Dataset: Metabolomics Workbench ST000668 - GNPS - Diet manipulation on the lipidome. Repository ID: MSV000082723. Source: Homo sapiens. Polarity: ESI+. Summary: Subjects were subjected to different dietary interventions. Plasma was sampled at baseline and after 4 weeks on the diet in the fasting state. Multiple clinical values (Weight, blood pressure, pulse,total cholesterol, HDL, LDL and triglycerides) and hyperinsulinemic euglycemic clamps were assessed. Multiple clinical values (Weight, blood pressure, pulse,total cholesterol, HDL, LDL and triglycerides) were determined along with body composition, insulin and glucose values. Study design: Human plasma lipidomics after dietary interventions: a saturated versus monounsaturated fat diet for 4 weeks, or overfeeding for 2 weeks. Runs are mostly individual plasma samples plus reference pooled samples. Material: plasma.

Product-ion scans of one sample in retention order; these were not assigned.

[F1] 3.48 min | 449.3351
59.062 (63.3%)
149.022 (52.9%)
167.031 (14.9%)
191.067 (3.3%)
209.081 (4.3%)
279.156 (14.1%)
284.293 (10.4%)
301.142 (7.3%)
391.281 (52.8%)
413.265 (100.0%)
436.337 (36.2%)
449.333 (11.6%)

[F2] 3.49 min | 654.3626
149.021 (2.4%)
184.072 (4.3%)
301.138 (2.0%)
353.186 (2.8%)
391.282 (12.8%)
413.266 (25.0%)
436.340 (9.7%)
449.338 (3.1%)
478.390 (8.9%)
552.398 (14.2%)
581.246 (2.8%)
581.278 (3.4%)
637.320 (100.0%)

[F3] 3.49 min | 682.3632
184.073 (2.3%)
353.186 (4.4%)
391.282 (7.1%)
413.264 (13.7%)
436.344 (5.2%)
478.385 (4.7%)
552.395 (12.7%)
581.275 (10.5%)
637.323 (100.0%)
654.336 (20.5%)
682.363 (15.6%)

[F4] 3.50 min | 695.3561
59.062 (3.2%)
391.282 (4.9%)
393.090 (2.1%)
413.264 (10.6%)
436.338 (3.7%)
449.331 (2.6%)
478.386 (4.4%)
525.215 (2.2%)
552.402 (8.7%)
581.236 (3.2%)
581.274 (7.2%)
637.314 (100.0%)
654.330 (11.0%)
654.359 (7.1%)
665.366 (2.1%)
682.363 (17.2%)
695.359 (11.2%)

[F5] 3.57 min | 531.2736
117.069 (3.2%)
119.085 (100.0%)
133.063 (30.8%)
135.078 (4.9%)
235.148 (4.8%)
251.044 (4.6%)
263.123 (5.6%)
307.112 (10.8%)
363.172 (16.6%)
397.198 (10.6%)
411.178 (6.4%)
419.230 (11.2%)
429.236 (33.7%)
429.318 (7.3%)
475.293 (21.3%)
492.322 (8.6%)
492.399 (29.5%)
531.269 (84.6%)

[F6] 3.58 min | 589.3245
59.062 (37.8%)
133.065 (4.9%)
263.126 (4.1%)
307.113 (7.3%)
363.171 (9.1%)
397.197 (7.2%)
411.178 (8.3%)
423.259 (3.3%)
427.262 (3.7%)
429.239 (13.4%)
475.292 (13.2%)
492.322 (10.7%)
492.402 (17.8%)
529.586 (5.9%)
531.272 (100.0%)
531.411 (6.6%)
531.434 (4.2%)
589.324 (70.2%)

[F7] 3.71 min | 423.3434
332.292 (16.1%)
365.323 (2.5%)
383.328 (100.0%)
423.342 (50.3%)

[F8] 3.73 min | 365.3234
128.953 (1.0%)
219.091 (5.0%)
261.109 (9.9%)
267.266 (8.3%)
267.296 (5.6%)
341.109 (6.3%)
341.301 (45.3%)
342.098 (10.5%)
342.114 (1.6%)
359.207 (9.1%)
359.250 (10.7%)
359.319 (17.7%)
365.323 (100.0%)

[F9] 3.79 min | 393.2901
149.023 (57.9%)
150.026 (52.7%)
151.028 (31.4%)
167.034 (8.4%)
168.037 (7.3%)
169.039 (4.8%)
249.254 (2.7%)
267.266 (14.5%)
280.161 (3.3%)
281.164 (3.4%)
285.279 (5.4%)
298.309 (60.6%)
312.325 (14.1%)
341.204 (2.8%)
341.304 (100.0%)
359.314 (53.1%)
376.344 (10.5%)
393.289 (24.2%)

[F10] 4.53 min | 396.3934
59.063 (100.0%)
327.073 (5.6%)
338.340 (9.4%)
343.255 (2.1%)
344.348 (79.4%)
383.327 (18.3%)
383.396 (38.3%)
396.393 (9.8%)

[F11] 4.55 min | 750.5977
360.322 (81.8%)
413.264 (100.0%)
697.649 (7.9%)
750.595 (13.4%)

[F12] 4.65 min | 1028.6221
509.183 (5.0%)
565.245 (7.7%)
621.309 (100.0%)
638.335 (20.6%)
958.641 (19.4%)
1028.611 (6.6%)

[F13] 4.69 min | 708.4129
88.114 (14.1%)
673.523 (0.8%)
679.360 (18.4%)
706.146 (0.7%)
708.411 (100.0%)

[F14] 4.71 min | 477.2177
147.115 (3.6%)
159.079 (3.4%)
213.162 (4.5%)
215.142 (13.5%)
223.050 (17.3%)
241.061 (4.5%)
243.173 (4.8%)
271.204 (21.5%)
279.113 (28.7%)
297.124 (2.6%)
305.032 (14.3%)
335.175 (54.7%)
339.166 (2.3%)
361.094 (35.4%)
395.234 (3.7%)
417.156 (100.0%)
421.154 (3.0%)
477.214 (12.5%)

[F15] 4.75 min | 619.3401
143.086 (2.3%)
159.081 (2.4%)
215.144 (2.6%)
223.051 (32.7%)
241.063 (5.7%)
271.205 (5.3%)
279.113 (13.9%)
297.124 (3.8%)
335.173 (5.4%)
397.059 (11.0%)
453.120 (22.6%)
509.182 (97.9%)
565.245 (100.0%)
569.240 (9.6%)

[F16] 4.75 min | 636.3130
215.139 (5.1%)
223.051 (27.5%)
241.059 (3.5%)
271.206 (6.1%)
279.112 (10.2%)
283.108 (2.1%)
297.120 (2.9%)
335.175 (6.5%)
397.060 (5.5%)
453.121 (25.2%)
509.182 (100.0%)
513.180 (5.4%)
565.243 (92.1%)
565.404 (2.5%)
569.240 (10.0%)
625.296 (8.3%)

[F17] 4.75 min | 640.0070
223.051 (5.2%)
271.203 (2.7%)
279.113 (4.8%)
335.175 (3.2%)
336.179 (2.6%)
397.057 (2.4%)
453.119 (9.5%)
454.124 (3.3%)
455.126 (2.6%)
509.182 (19.3%)
510.186 (12.8%)
511.189 (15.1%)
565.245 (4.0%)
566.248 (8.0%)
567.251 (14.3%)
621.306 (9.7%)
622.311 (32.5%)
623.312 (100.0%)

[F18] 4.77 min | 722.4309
102.128 (21.7%)
509.182 (3.1%)
510.187 (1.1%)
511.189 (2.4%)
512.192 (2.4%)
565.246 (1.9%)
567.254 (1.1%)
568.254 (2.6%)
621.307 (44.9%)
622.311 (1.3%)
623.313 (4.3%)
624.316 (17.8%)
641.340 (2.5%)
710.415 (29.3%)
722.426 (100.0%)

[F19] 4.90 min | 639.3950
223.051 (4.8%)
224.055 (2.4%)
271.205 (3.1%)
272.208 (3.9%)
279.114 (5.2%)
280.118 (4.1%)
335.177 (5.4%)
336.180 (7.1%)
453.121 (6.2%)
454.125 (9.9%)
509.184 (17.7%)
510.187 (42.5%)
565.246 (7.0%)
566.249 (42.5%)
620.322 (2.4%)
621.308 (6.4%)
622.310 (100.0%)
623.940 (4.6%)

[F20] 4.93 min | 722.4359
102.128 (16.9%)
621.305 (15.8%)
643.289 (91.5%)
722.426 (100.0%)

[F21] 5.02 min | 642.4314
105.071 (14.7%)
129.053 (8.0%)
149.024 (16.0%)
167.032 (5.7%)
275.164 (7.2%)
279.155 (8.4%)
385.295 (8.2%)
391.279 (75.8%)
413.263 (82.9%)
419.314 (50.4%)
436.340 (67.7%)
464.372 (18.5%)
478.384 (100.0%)
505.348 (11.5%)
625.323 (12.2%)
625.406 (96.1%)
625.452 (6.8%)
642.439 (54.7%)

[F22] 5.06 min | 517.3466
284.293 (10.2%)
354.372 (100.0%)
517.348 (37.0%)

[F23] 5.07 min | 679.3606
59.063 (14.6%)
284.293 (1.6%)
354.372 (21.8%)
429.332 (1.0%)
517.347 (35.7%)
679.361 (100.0%)

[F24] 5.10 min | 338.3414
121.026 (3.1%)
128.059 (3.2%)
149.022 (100.0%)
173.051 (3.7%)
177.040 (21.7%)
195.016 (39.7%)
195.051 (23.3%)
219.059 (30.1%)
219.087 (6.3%)
237.071 (21.8%)
237.106 (15.3%)
279.089 (54.5%)
279.104 (24.9%)
338.340 (39.7%)

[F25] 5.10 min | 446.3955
149.021 (68.2%)
167.037 (13.2%)
177.046 (8.1%)
191.070 (19.7%)
195.015 (45.5%)
195.057 (8.5%)
209.078 (14.7%)
219.058 (50.2%)
219.083 (12.1%)
237.068 (24.4%)
237.100 (15.7%)
279.093 (54.9%)
279.115 (10.2%)
338.226 (11.2%)
338.337 (24.4%)
338.358 (14.5%)
376.359 (27.7%)
428.387 (100.0%)

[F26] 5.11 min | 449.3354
58.898 (2.3%)
59.063 (100.0%)
149.021 (6.5%)
177.043 (2.9%)
195.017 (5.1%)
209.085 (2.7%)
219.056 (4.8%)
237.062 (4.0%)
237.099 (2.3%)
279.090 (9.4%)
279.110 (4.6%)
321.323 (2.6%)
338.340 (9.3%)
376.341 (2.9%)
428.388 (27.7%)
446.371 (5.1%)
446.399 (9.9%)
449.337 (24.7%)

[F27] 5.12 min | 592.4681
104.108 (3.7%)
149.022 (3.1%)
174.148 (8.7%)
219.055 (4.0%)
279.099 (2.5%)
325.307 (23.9%)
338.342 (2.5%)
376.353 (8.9%)
428.386 (18.6%)
446.367 (3.5%)
446.397 (4.7%)
449.334 (14.1%)
458.418 (100.0%)
475.293 (7.8%)
485.357 (71.5%)
492.388 (3.8%)
492.410 (6.8%)
592.472 (54.2%)

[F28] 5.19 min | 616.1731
147.116 (5.0%)
149.022 (80.2%)
167.031 (11.6%)
191.071 (11.4%)
209.080 (22.1%)
216.976 (5.5%)
223.051 (6.1%)
229.003 (6.9%)
259.029 (2.8%)
279.158 (20.1%)
335.176 (3.5%)
350.340 (7.0%)
361.100 (6.1%)
391.285 (100.0%)
417.158 (57.2%)
498.151 (2.2%)
557.161 (22.9%)
616.175 (99.0%)

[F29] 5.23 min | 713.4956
162.955 (4.5%)
184.072 (9.2%)
299.220 (4.0%)
327.251 (20.4%)
352.356 (55.6%)
353.139 (3.2%)
353.234 (1.7%)
353.356 (18.0%)
418.158 (1.3%)
488.237 (1.8%)
488.331 (1.4%)
488.391 (7.8%)
488.410 (5.2%)
503.290 (3.0%)
530.426 (4.4%)
654.419 (30.2%)
711.242 (1.7%)
713.494 (100.0%)

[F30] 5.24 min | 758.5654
162.954 (2.1%)
184.072 (28.0%)
327.250 (7.4%)
352.355 (21.3%)
353.360 (8.5%)
488.396 (4.4%)
639.443 (3.3%)
654.417 (23.0%)
697.520 (4.7%)
698.523 (27.9%)
713.493 (100.0%)
758.559 (81.4%)

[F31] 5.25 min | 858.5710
59.062 (13.5%)
184.072 (12.2%)
236.236 (11.6%)
327.251 (4.0%)
352.357 (9.5%)
474.464 (7.7%)
492.475 (38.2%)
510.484 (7.8%)
639.451 (7.1%)
654.419 (13.6%)
654.521 (4.9%)
698.526 (47.0%)
713.493 (68.8%)
758.563 (100.0%)
774.501 (4.9%)
816.580 (39.4%)
834.588 (55.5%)
858.568 (85.0%)

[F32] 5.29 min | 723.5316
146.980 (0.7%)
383.328 (13.0%)
500.480 (0.6%)
540.471 (20.3%)
664.463 (25.6%)
721.228 (0.6%)
723.536 (100.0%)

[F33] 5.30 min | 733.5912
184.072 (9.8%)
383.330 (2.7%)
540.472 (18.4%)
664.463 (24.0%)
675.537 (14.1%)
723.536 (100.0%)
733.581 (10.5%)

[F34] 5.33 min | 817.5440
184.073 (39.0%)
217.158 (8.0%)
219.174 (45.8%)
260.163 (3.0%)
346.175 (8.7%)
564.341 (31.3%)
632.328 (14.0%)
688.390 (13.6%)
701.556 (100.0%)
744.456 (4.1%)
782.508 (13.7%)
817.544 (48.4%)

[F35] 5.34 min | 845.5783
217.159 (12.5%)
219.173 (66.1%)
260.163 (5.6%)
346.174 (19.8%)
564.341 (69.8%)
632.329 (38.5%)
683.554 (2.1%)
688.388 (23.6%)
701.556 (64.9%)
744.452 (3.0%)
782.505 (32.8%)
817.542 (98.9%)
845.576 (100.0%)

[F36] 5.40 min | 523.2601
149.022 (100.0%)
159.083 (14.2%)
167.033 (16.7%)
177.010 (6.4%)
177.046 (8.0%)
191.070 (5.0%)
195.054 (6.2%)
219.058 (13.7%)
219.091 (7.8%)
237.065 (12.0%)
279.095 (21.6%)
279.114 (6.5%)
279.151 (18.0%)
391.279 (45.2%)
417.155 (37.6%)
417.369 (34.5%)
436.337 (68.8%)
523.254 (13.8%)

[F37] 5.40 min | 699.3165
119.084 (100.0%)
120.090 (32.2%)
149.021 (37.0%)
184.074 (31.4%)
219.057 (16.8%)
237.063 (15.2%)
237.104 (13.7%)
279.090 (16.4%)
279.159 (17.9%)
386.312 (20.7%)
391.291 (42.4%)
417.154 (42.4%)
436.342 (48.0%)
523.254 (13.8%)
590.439 (12.4%)
608.461 (86.8%)
654.439 (33.4%)
654.463 (16.6%)

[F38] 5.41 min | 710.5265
184.074 (7.9%)
279.091 (3.8%)
391.283 (10.5%)
417.154 (12.3%)
436.338 (10.2%)
518.490 (4.1%)
524.498 (18.1%)
540.473 (5.3%)
608.465 (29.9%)
638.458 (3.4%)
648.493 (22.4%)
653.437 (3.4%)
654.445 (28.6%)
664.462 (7.1%)
697.528 (18.2%)
698.531 (3.6%)
699.501 (100.0%)
707.563 (84.7%)

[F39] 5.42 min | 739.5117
162.956 (3.7%)
391.283 (4.8%)
436.336 (6.4%)
524.500 (5.3%)
608.464 (12.5%)
638.447 (3.9%)
648.489 (16.8%)
654.439 (11.1%)
664.465 (3.3%)
680.442 (16.5%)
697.523 (16.3%)
699.503 (44.9%)
707.564 (44.3%)
710.438 (14.8%)
710.568 (3.6%)
723.538 (17.2%)
724.537 (3.3%)
739.511 (100.0%)

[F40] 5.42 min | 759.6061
184.072 (49.4%)
524.500 (2.7%)
608.463 (4.5%)
648.497 (5.4%)
654.439 (7.2%)
664.461 (2.2%)
680.439 (16.2%)
697.522 (8.1%)
699.505 (24.3%)
701.556 (100.0%)
707.564 (19.1%)
710.441 (9.3%)
723.535 (6.3%)
739.511 (88.7%)

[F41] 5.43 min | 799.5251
184.073 (35.9%)
391.283 (4.9%)
392.288 (4.3%)
608.461 (2.9%)
648.493 (4.0%)
654.441 (4.2%)
680.436 (12.1%)
697.522 (3.6%)
699.501 (12.6%)
701.556 (100.0%)
707.565 (9.6%)
710.447 (3.0%)
723.536 (4.4%)
739.511 (42.7%)
740.455 (2.4%)
759.572 (41.0%)
799.522 (86.3%)

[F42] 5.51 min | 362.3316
163.076 (4.7%)
165.077 (1.8%)
278.011 (1.5%)
327.254 (17.4%)
362.336 (100.0%)

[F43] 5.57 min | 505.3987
59.062 (30.3%)
149.023 (11.7%)
163.112 (8.3%)
165.089 (14.2%)
177.096 (4.5%)
191.106 (7.9%)
205.121 (3.2%)
251.045 (6.0%)
289.184 (7.7%)
307.183 (6.6%)
411.369 (3.1%)
429.373 (100.0%)
447.352 (14.7%)
469.331 (31.8%)
469.364 (85.9%)
492.401 (14.2%)
492.445 (5.1%)
505.397 (5.5%)

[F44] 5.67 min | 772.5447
184.072 (32.2%)
512.463 (2.6%)
528.471 (16.1%)
652.464 (26.0%)
711.537 (100.0%)
712.537 (3.0%)
721.577 (65.8%)
772.542 (41.5%)

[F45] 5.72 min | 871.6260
88.113 (4.0%)
780.547 (14.4%)
822.480 (100.0%)
871.621 (26.5%)

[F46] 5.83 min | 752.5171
146.982 (3.8%)
184.072 (32.8%)
429.367 (3.1%)
542.487 (20.0%)
547.466 (2.8%)
569.451 (5.9%)
666.480 (26.3%)
693.443 (10.2%)
715.571 (91.6%)
725.553 (100.0%)
752.516 (96.4%)

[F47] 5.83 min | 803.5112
184.072 (8.4%)
219.174 (100.0%)
220.177 (73.8%)
221.180 (17.0%)
413.264 (4.0%)
542.488 (5.9%)
569.451 (6.0%)
620.471 (6.0%)
666.477 (10.6%)
693.440 (10.4%)
715.570 (37.7%)
725.553 (34.4%)
730.471 (2.2%)
744.461 (6.5%)
752.517 (56.0%)
768.488 (3.0%)
768.550 (14.4%)
786.528 (23.1%)

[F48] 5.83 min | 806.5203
184.072 (8.9%)
219.173 (24.9%)
220.177 (19.0%)
221.180 (5.1%)
620.470 (3.6%)
666.482 (1.9%)
715.572 (5.8%)
725.553 (6.3%)
744.461 (3.9%)
752.514 (9.5%)
768.553 (2.5%)
786.526 (6.6%)
803.550 (76.2%)
806.510 (100.0%)

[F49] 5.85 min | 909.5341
341.304 (5.3%)
627.533 (100.0%)
842.577 (16.1%)
887.563 (12.8%)
904.586 (12.8%)
909.544 (7.3%)

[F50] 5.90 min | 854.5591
184.073 (28.9%)
756.551 (53.9%)
794.494 (1.2%)
854.564 (100.0%)

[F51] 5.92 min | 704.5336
124.999 (3.4%)
184.073 (100.0%)
185.076 (34.7%)
686.564 (7.5%)
702.319 (5.5%)

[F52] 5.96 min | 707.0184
125.000 (4.3%)
184.073 (100.0%)
185.075 (5.0%)
186.077 (4.6%)
685.558 (2.5%)
703.571 (13.6%)

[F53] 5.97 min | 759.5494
184.072 (100.0%)
185.075 (26.7%)
186.077 (20.1%)
187.079 (3.2%)
685.560 (2.7%)
703.570 (18.3%)
706.580 (71.1%)
707.583 (13.8%)

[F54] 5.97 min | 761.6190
184.072 (37.1%)
703.571 (100.0%)
706.581 (5.8%)
759.560 (59.9%)
761.613 (19.2%)

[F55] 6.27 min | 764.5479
184.072 (17.6%)
579.532 (70.0%)
623.500 (36.5%)
732.549 (35.0%)
755.528 (2.2%)
755.600 (25.3%)
764.538 (100.0%)

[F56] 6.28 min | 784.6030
184.072 (100.0%)
185.075 (14.0%)
186.076 (5.0%)
782.053 (3.2%)
782.563 (45.9%)

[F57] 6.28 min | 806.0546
124.999 (4.2%)
184.072 (100.0%)
184.959 (4.6%)
496.336 (3.0%)
784.569 (19.6%)
794.563 (13.9%)
803.981 (16.8%)

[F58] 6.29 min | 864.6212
184.072 (28.1%)
806.564 (27.0%)
828.543 (3.7%)
832.579 (100.0%)
864.616 (4.3%)

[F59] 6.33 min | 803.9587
184.072 (14.8%)
579.531 (100.0%)
621.479 (8.8%)
745.472 (8.5%)
751.543 (4.9%)
758.565 (3.8%)
768.570 (8.7%)
782.562 (13.5%)
783.568 (12.9%)
784.571 (4.0%)

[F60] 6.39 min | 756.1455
184.072 (72.0%)
185.075 (6.6%)
186.077 (3.8%)
575.497 (11.5%)
716.517 (7.3%)
720.549 (100.0%)

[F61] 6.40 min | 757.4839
184.072 (100.0%)
185.075 (3.2%)
575.500 (5.2%)
716.515 (2.8%)
720.553 (53.5%)
755.599 (2.8%)

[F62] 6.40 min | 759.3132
86.097 (4.3%)
125.000 (9.8%)
184.072 (100.0%)
184.849 (2.9%)
184.862 (4.1%)
184.959 (7.0%)
185.074 (27.6%)
496.336 (3.3%)
497.339 (3.4%)
576.499 (2.2%)
757.136 (17.4%)

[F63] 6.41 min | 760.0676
86.097 (2.4%)
124.999 (5.9%)
184.072 (100.0%)
185.075 (34.2%)
186.077 (6.5%)
757.133 (3.4%)
758.134 (3.3%)

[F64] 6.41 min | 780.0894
125.000 (3.5%)
146.980 (2.1%)
184.073 (100.0%)
185.076 (21.9%)
186.077 (5.5%)
575.503 (3.4%)
597.481 (13.1%)
721.472 (17.2%)
758.565 (26.0%)
759.568 (77.4%)
760.571 (90.9%)

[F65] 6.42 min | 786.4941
184.072 (67.7%)
185.075 (16.8%)
186.077 (7.9%)
575.500 (3.3%)
597.482 (12.3%)
721.470 (17.0%)
758.562 (14.4%)
759.568 (25.9%)
760.570 (21.1%)
780.546 (100.0%)
782.566 (9.1%)
783.565 (16.3%)
784.571 (14.8%)

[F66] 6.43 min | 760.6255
124.999 (4.1%)
184.073 (100.0%)
185.075 (43.8%)
186.077 (23.2%)
599.500 (13.1%)
740.518 (11.7%)
758.138 (11.4%)

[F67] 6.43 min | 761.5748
184.073 (29.9%)
185.076 (9.4%)
186.077 (5.5%)
759.139 (0.9%)
761.574 (100.0%)

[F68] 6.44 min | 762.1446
124.999 (2.8%)
184.072 (100.0%)
185.075 (40.6%)
186.077 (30.7%)
187.079 (4.9%)
760.572 (13.9%)

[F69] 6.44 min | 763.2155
184.072 (24.4%)
185.075 (10.3%)
186.077 (10.0%)
187.079 (2.2%)
760.577 (2.4%)
761.574 (100.0%)

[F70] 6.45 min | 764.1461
184.072 (17.4%)
185.073 (6.5%)
186.076 (7.6%)
187.080 (2.8%)
579.530 (85.4%)
623.499 (33.7%)
761.573 (100.0%)
762.577 (97.3%)

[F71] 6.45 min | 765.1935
184.073 (8.4%)
579.531 (100.0%)
580.537 (36.0%)
623.500 (43.7%)
624.506 (15.9%)
761.575 (54.5%)
762.577 (57.3%)
763.582 (34.3%)

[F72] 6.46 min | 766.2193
184.072 (47.2%)
327.284 (2.1%)
339.288 (3.0%)
579.531 (100.0%)
580.535 (74.0%)
581.537 (14.7%)
623.499 (38.3%)
624.504 (32.3%)
625.515 (57.7%)
758.567 (39.4%)
759.557 (2.3%)
761.575 (46.7%)
762.577 (46.9%)
763.582 (26.2%)
764.537 (73.6%)

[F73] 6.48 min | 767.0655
184.072 (22.1%)
625.515 (2.6%)
626.518 (4.5%)
758.565 (100.0%)
759.568 (17.1%)

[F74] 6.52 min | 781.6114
125.000 (2.6%)
184.073 (100.0%)
598.485 (5.1%)
722.478 (7.4%)
758.566 (28.1%)
759.570 (5.0%)
760.576 (3.6%)
